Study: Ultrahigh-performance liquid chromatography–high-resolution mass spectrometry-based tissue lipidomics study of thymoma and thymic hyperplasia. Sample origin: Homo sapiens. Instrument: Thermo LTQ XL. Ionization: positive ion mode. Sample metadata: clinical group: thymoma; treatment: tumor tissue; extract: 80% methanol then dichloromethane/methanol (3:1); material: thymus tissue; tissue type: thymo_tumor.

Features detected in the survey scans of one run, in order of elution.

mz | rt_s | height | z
140.889 | 76 | 1.5e4 | -
1005.683 | 77 | 5.2e4 | 1
564.570 | 77 | 2.6e4 | -
623.526 | 77 | 2.0e4 | -
147.076 | 77 | 1.7e4 | -
429.295 | 77 | 1.6e4 | -
391.305 | 77 | 1.6e4 | -
156.076 | 77 | 1.5e4 | -
563.529 | 78 | 4.3e4 | 1
147.112 | 78 | 3.9e4 | -
601.504 | 78 | 3.3e4 | 1
520.277 | 78 | 2.0e4 | -
344.280 | 78 | 1.9e4 | -
282.267 | 78 | 1.8e4 | -
344.240 | 78 | 1.7e4 | -
963.637 | 79 | 1.0e5 | 1
196.801 | 79 | 2.8e4 | -
576.399 | 79 | 1.9e4 | -
989.652 | 79 | 1.6e4 | 1
175.118 | 79 | 5.3e4 | -
983.605 | 79 | 5.3e4 | 1
105.041 | 79 | 4.6e4 | -
340.393 | 79 | 4.3e4 | 1
707.500 | 79 | 4.0e4 | 1
353.265 | 79 | 2.4e4 | -
397.340 | 79 | 1.9e4 | -
369.239 | 79 | 1.7e4 | -
634.534 | 79 | 1.7e4 | -
464.311 | 79 | 1.5e4 | -
348.309 | 79 | 1.4e4 | -
651.546 | 80 | 2.4e4 | -
482.309 | 80 | 2.2e4 | -
917.782 | 80 | 2.0e4 | 1
369.310 | 81 | 2.6e4 | -
240.268 | 81 | 2.4e4 | -
1009.619 | 81 | 1.4e4 | 1
296.294 | 82 | 8.2e4 | 1
534.353 | 82 | 4.3e4 | 1
546.434 | 82 | 2.8e4 | 1
118.086 | 83 | 1.2e5 | -
